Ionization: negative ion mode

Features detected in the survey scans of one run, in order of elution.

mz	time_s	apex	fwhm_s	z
325.178	591	5.1e0	4	-
144.920	592	1.1e1	6	-
187.983	592	4.1e0	5	-
143.991	592	2.0e0	3	-
173.878	592	1.1e1	4	-
122.904	592	8.1e0	3	-
125.875	593	3.6e1	18	-
249.191	593	2.1e1	7	-
134.985	593	1.1e1	3	-
114.937	594	1.6e1	6	-
146.945	594	9.7e0	4	-
117.931	595	2.6e1	12	-
405.279	595	1.4e1	7	-
141.868	595	1.0e1	4	-
219.858	595	4.1e0	3	-
485.284	595	2.6e1	2	-
197.811	595	2.2e1	10	-
160.847	595	2.1e1	7	-
117.927	595	2.1e1	4	-
135.903	595	9.1e0	4	-
179.843	595	4.1e0	5	-
162.838	596	2.0e1	8	-
162.985	596	1.4e1	10	-
153.879	596	1.2e1	8	-
168.839	596	9.8e0	6	-
101.938	596	8.2e0	5	-
123.909	596	7.1e0	5	-
270.875	596	4.1e0	5	-
137.012	596	3.3e1	6	-
162.844	596	1.9e1	10	-
217.863	596	1.0e1	2	-
143.866	597	8.2e0	4	-
147.893	597	4.1e0	3	-
172.874	597	8.3e0	5	-
206.973	598	1.5e1	3	-
187.855	598	7.1e0	3	-
195.813	599	1.9e1	14	-
118.018	599	2.0e0	3	-
145.929	599	1.8e1	2	-
207.838	600	1.1e1	5	-
159.870	600	1.1e1	7	-
187.982	600	9.1e0	5	-
215.864	600	7.1e0	5	-
153.875	600	4.7e0	5	-
144.925	600	1.1e1	4	-
134.981	600	6.1e0	5	-
532.296	601	7.1e0	6	-
184.856	601	2.0e0	4	-
162.842	602	2.2e1	9	-
101.933	602	1.1e1	2	-
163.870	602	1.0e1	3	-
333.864	602	2.0e0	4	-
676.358	603	1.5e1	4	-
172.828	603	9.8e0	4	-
129.871	603	8.1e0	5	-
112.991	603	7.1e0	8	-
119.916	603	2.0e0	5	-
145.933	603	1.4e1	4	-
205.844	603	9.1e0	4	-
172.869	603	7.9e0	2	-
177.842	603	4.1e0	4	-
675.370	604	3.9e1	4	-
531.287	604	1.5e1	6	-
146.904	604	7.7e0	4	-
677.381	604	5.1e0	6	-
168.841	604	1.4e1	3	-
146.938	604	1.3e1	3	-
722.363	604	1.0e1	3	-
174.880	604	7.1e0	5	-
118.931	605	7.1e0	4	-
199.805	605	1.0e1	6	-
721.382	606	2.5e1	6	-
145.930	607	1.4e1	3	-
178.977	607	1.0e1	6	-
122.898	607	1.0e1	11	-
288.795	607	3.0e0	4	-
162.982	607	1.3e1	4	-
134.991	607	9.1e0	3	-
143.874	607	6.1e0	7	-
195.819	608	1.7e1	5	-
144.924	608	1.6e1	4	-
103.922	608	1.4e1	16	-
170.842	609	1.9e1	4	-
151.879	609	5.1e0	4	-
127.873	610	2.6e1	18	-
145.934	610	7.7e0	2	-
485.282	610	1.6e1	4	-
206.979	611	1.6e1	3	-
114.935	611	1.6e1	5	-
676.372	611	1.2e1	5	-
219.871	611	3.0e0	4	-
675.359	612	3.1e1	5	-
721.372	613	2.2e1	4	1
134.901	613	2.2e1	8	-
187.983	613	1.0e1	3	-
118.995	613	5.1e0	6	-
145.930	613	1.2e1	4	-
208.831	613	5.1e0	5	-
100.933	614	2.5e1	13	-
207.842	614	1.2e1	6	-
135.904	614	1.2e1	7	-
151.882	614	6.1e0	3	-
125.927	615	1.4e1	7	-
722.391	615	1.2e1	3	-
675.368	615	3.4e1	10	-
199.854	615	1.1e1	3	-
100.930	616	2.0e1	4	-
114.937	616	1.0e1	7	-
179.845	616	7.1e0	4	-
485.289	617	1.7e1	10	-
161.850	617	7.1e0	4	-
123.903	617	5.1e0	6	-
134.988	617	8.1e0	5	-
141.871	618	1.1e1	6	-
157.864	618	7.8e0	6	-
162.985	618	1.4e1	8	-
153.877	619	6.1e0	4	-
137.010	620	4.4e1	8	-
100.935	620	2.8e1	3	-
172.877	620	7.1e0	4	-
145.930	620	1.3e1	4	-
425.103	620	5.9e0	4	-
164.844	620	4.9e0	4	-
531.300	621	1.3e1	4	-
262.859	621	5.6e0	4	-
101.934	622	1.2e1	5	-
141.874	622	1.0e1	3	-
206.972	623	1.7e1	3	-
168.837	623	1.3e1	3	-
676.363	623	9.1e0	3	-
100.932	623	2.3e1	11	-
170.837	623	1.8e1	15	-
173.874	623	1.1e1	6	-
134.895	624	2.7e1	9	-
205.839	624	9.1e0	4	-
160.844	624	2.4e1	7	-
195.817	624	2.1e1	7	-
405.277	625	1.4e1	6	-
157.868	625	9.1e0	4	-
151.880	625	8.8e0	3	-
339.207	626	1.2e1	4	-
141.870	626	1.6e1	6	-
143.869	626	1.1e1	4	-
118.999	626	6.2e0	3	-
174.825	626	4.6e0	4	-
145.933	627	1.3e1	7	-
206.979	627	1.4e1	5	-
676.368	627	8.1e0	3	-
114.941	628	1.0e1	5	-
180.871	628	8.4e0	5	-
136.898	629	1.2e1	6	-
405.270	629	1.1e1	4	-
418.984	629	9.1e0	6	-
101.940	629	7.2e0	4	-
178.979	629	6.1e0	5	-
162.841	629	2.0e1	4	-
154.905	629	3.0e0	5	-
186.850	629	3.0e0	4	-
159.872	630	1.3e1	13	-
162.985	630	1.2e1	3	-
163.847	631	9.3e0	5	-
123.902	631	6.2e0	4	-
217.867	631	5.1e0	4	-
134.991	631	1.0e1	7	-
157.868	631	8.1e0	5	-
187.987	631	5.9e0	4	-
721.375	632	1.9e1	3	-
134.896	632	2.2e1	6	-
339.209	632	1.1e1	6	-
178.981	632	1.0e1	5	-
164.839	632	8.1e0	5	-
174.886	632	7.1e0	7	-
101.932	633	7.1e0	4	-
215.861	633	4.1e0	4	-
368.988	633	3.0e0	3	-
100.935	633	3.0e1	10	-
675.370	633	2.5e1	5	-
125.876	634	3.7e1	42	-
206.830	634	4.1e0	4	-
172.830	635	1.2e1	5	-
205.839	636	1.3e1	5	-
180.865	636	1.0e1	6	-
151.877	636	9.1e0	10	-
143.988	636	7.1e0	4	-
118.928	637	1.6e1	6	-
173.875	637	1.1e1	6	-
112.986	637	8.1e0	5	-
176.924	638	3.0e0	5	-
207.837	638	1.3e1	5	-
102.948	639	2.1e1	7	-
144.917	639	1.1e1	4	-
418.990	640	1.1e1	5	-
103.919	640	1.0e1	4	-
122.899	640	6.1e0	4	-
379.222	640	5.1e0	3	-
113.922	640	5.1e0	7	-
172.832	641	1.3e1	5	-
125.933	641	1.2e1	3	-
178.984	641	8.1e0	4	-
164.836	641	7.1e0	5	-
